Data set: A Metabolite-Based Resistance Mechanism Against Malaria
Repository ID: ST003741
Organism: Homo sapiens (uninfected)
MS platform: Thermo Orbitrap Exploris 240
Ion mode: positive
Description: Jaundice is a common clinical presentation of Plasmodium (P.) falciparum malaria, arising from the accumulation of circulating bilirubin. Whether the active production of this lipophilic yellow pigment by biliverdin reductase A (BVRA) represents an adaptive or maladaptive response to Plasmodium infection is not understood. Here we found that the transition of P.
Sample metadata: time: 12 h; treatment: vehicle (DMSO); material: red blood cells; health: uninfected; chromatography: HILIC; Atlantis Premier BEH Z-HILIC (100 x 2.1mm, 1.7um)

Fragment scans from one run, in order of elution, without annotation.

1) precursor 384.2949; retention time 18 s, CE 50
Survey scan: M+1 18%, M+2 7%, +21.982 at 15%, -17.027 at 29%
moz 59.0492 i 1.000
moz 96.1207 i 0.572
moz 126.1007 i 0.535
moz 142.0952 i 0.515
moz 285.7260 i 0.507

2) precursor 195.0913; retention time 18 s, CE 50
moz 45.0334 i 1.000
moz 52.3347 i 0.096
moz 89.0598 i 0.358
moz 142.4986 i 0.092
moz 195.0919 i 0.302

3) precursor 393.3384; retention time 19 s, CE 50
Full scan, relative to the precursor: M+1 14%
moz 75.2745 i 0.124
moz 107.2442 i 0.129
moz 243.6521 i 0.136
moz 250.1599 i 0.239
moz 251.1667 i 0.218
moz 322.2517 i 1.000

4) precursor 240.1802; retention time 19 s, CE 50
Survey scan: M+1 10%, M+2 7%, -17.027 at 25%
moz 51.1269 i 1.000
moz 100.5363 i 0.864
moz 114.4160 i 0.871
moz 223.2308 i 0.840

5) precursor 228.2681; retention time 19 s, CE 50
moz 67.0542 i 0.629
moz 81.0697 i 0.539
moz 95.0857 i 1.000
moz 228.2709 i 0.855

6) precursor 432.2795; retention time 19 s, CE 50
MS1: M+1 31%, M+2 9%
moz 58.8307 i 1.000
moz 94.6820 i 0.987
moz 198.6658 i 0.821
moz 213.7892 i 0.837
moz 294.9281 i 0.973

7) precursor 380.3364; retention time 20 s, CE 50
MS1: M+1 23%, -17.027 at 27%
moz 52.8472 i 0.849
moz 75.6203 i 0.956
moz 78.3622 i 0.969
moz 96.7109 i 0.793
moz 99.4885 i 0.860
moz 103.3465 i 0.935
moz 128.1814 i 0.909
moz 133.4292 i 0.797
moz 298.4968 i 1.000

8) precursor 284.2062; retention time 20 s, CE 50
moz 52.8767 i 0.942
moz 57.1273 i 1.000
moz 69.2879 i 0.844
moz 110.8188 i 0.871
moz 206.3002 i 0.978
moz 214.7834 i 0.817

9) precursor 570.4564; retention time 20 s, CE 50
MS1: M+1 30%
moz 63.0684 i 0.794
moz 89.0598 i 0.906
moz 190.2337 i 1.000
moz 410.6879 i 0.908

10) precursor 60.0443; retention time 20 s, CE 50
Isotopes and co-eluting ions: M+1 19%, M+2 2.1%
moz 42.0338 i 0.012
moz 43.0178 i 0.333
moz 60.0443 i 1.000

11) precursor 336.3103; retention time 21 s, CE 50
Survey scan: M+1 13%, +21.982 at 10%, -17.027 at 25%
moz 58.6843 i 0.865
moz 58.7064 i 0.840
moz 71.2553 i 1.000
moz 105.6246 i 0.873
moz 177.2923 i 0.981

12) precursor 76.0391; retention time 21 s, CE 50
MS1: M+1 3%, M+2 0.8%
moz 46.6303 i 0.320
moz 76.0394 i 1.000

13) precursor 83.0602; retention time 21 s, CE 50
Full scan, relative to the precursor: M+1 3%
moz 42.0338 i 1.000
moz 83.0605 i 0.189

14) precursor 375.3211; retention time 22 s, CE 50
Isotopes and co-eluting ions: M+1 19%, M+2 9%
moz 56.3940 i 1.000
moz 112.9192 i 0.831
moz 207.3474 i 0.857

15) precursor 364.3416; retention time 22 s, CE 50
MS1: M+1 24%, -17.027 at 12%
moz 63.7638 i 0.956
moz 64.6452 i 1.000
moz 68.0946 i 0.939
moz 74.8570 i 0.848

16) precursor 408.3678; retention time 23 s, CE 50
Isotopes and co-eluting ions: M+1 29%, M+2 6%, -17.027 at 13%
moz 89.0592 i 1.000
moz 100.2862 i 0.787
moz 103.9194 i 0.771
moz 295.4825 i 0.668

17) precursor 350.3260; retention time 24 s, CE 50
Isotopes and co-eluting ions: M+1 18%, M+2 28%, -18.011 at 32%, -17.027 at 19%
moz 75.6188 i 1.000
moz 89.7720 i 0.999
moz 101.3449 i 0.777
moz 118.0813 i 0.844
moz 118.9644 i 0.973
moz 176.2793 i 0.816
moz 257.2873 i 0.849

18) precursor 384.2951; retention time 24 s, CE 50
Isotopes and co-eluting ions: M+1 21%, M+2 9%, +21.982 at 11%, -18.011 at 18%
moz 65.0055 i 0.960
moz 229.8567 i 0.848
moz 255.0000 i 0.879
moz 313.1592 i 1.000

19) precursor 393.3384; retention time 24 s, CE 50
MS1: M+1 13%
moz 190.1445 i 0.127
moz 236.1439 i 0.138
moz 250.1584 i 0.145
moz 251.1665 i 0.176
moz 322.2520 i 1.000

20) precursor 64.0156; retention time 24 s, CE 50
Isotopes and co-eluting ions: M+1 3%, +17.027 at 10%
moz 55.2792 i 0.960
moz 61.3132 i 1.000

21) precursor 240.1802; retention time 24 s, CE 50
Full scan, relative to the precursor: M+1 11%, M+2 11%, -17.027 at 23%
moz 89.9960 i 1.000
moz 98.2416 i 0.954

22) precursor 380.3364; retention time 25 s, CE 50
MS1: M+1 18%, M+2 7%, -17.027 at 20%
moz 51.5672 i 0.700
moz 60.8753 i 0.684
moz 71.8296 i 1.000
moz 206.7992 i 0.742
moz 229.8111 i 0.774
moz 334.9731 i 0.761

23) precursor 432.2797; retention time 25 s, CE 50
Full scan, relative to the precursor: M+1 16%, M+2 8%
moz 95.0479 i 0.943
moz 109.0486 i 1.000
moz 148.9690 i 0.696
moz 363.1049 i 0.869

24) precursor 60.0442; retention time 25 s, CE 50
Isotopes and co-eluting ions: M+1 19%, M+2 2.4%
moz 42.0338 i 0.012
moz 43.0178 i 0.323
moz 60.0443 i 1.000

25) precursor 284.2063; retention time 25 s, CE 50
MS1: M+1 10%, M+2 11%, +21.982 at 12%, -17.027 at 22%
moz 111.9038 i 0.862
moz 140.0665 i 0.841
moz 214.1980 i 0.822
moz 216.8243 i 1.000

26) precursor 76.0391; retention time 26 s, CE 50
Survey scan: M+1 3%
moz 41.9150 i 0.222
moz 67.7701 i 0.215
moz 76.0394 i 1.000

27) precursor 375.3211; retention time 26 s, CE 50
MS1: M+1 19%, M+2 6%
moz 56.6689 i 0.845
moz 147.4665 i 0.878
moz 173.7095 i 0.765
moz 286.7908 i 0.812
moz 291.0444 i 1.000

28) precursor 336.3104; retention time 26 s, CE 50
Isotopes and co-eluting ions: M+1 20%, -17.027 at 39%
moz 50.1348 i 0.835
moz 50.7737 i 0.771
moz 58.1389 i 0.811
moz 69.8324 i 0.799
moz 80.7503 i 0.827
moz 108.5003 i 0.871
moz 128.5289 i 0.789
moz 139.8627 i 1.000
moz 193.4052 i 0.745
moz 264.9993 i 0.933

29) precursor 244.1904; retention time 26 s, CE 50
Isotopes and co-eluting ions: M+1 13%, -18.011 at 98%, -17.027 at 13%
moz 52.7623 i 0.668
moz 75.0173 i 0.707
moz 82.1272 i 0.701
moz 94.5511 i 0.696
moz 94.5949 i 1.000
moz 128.1016 i 0.649
moz 128.7635 i 0.690

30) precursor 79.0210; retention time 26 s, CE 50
moz 42.8546 i 0.304
moz 79.0213 i 1.000
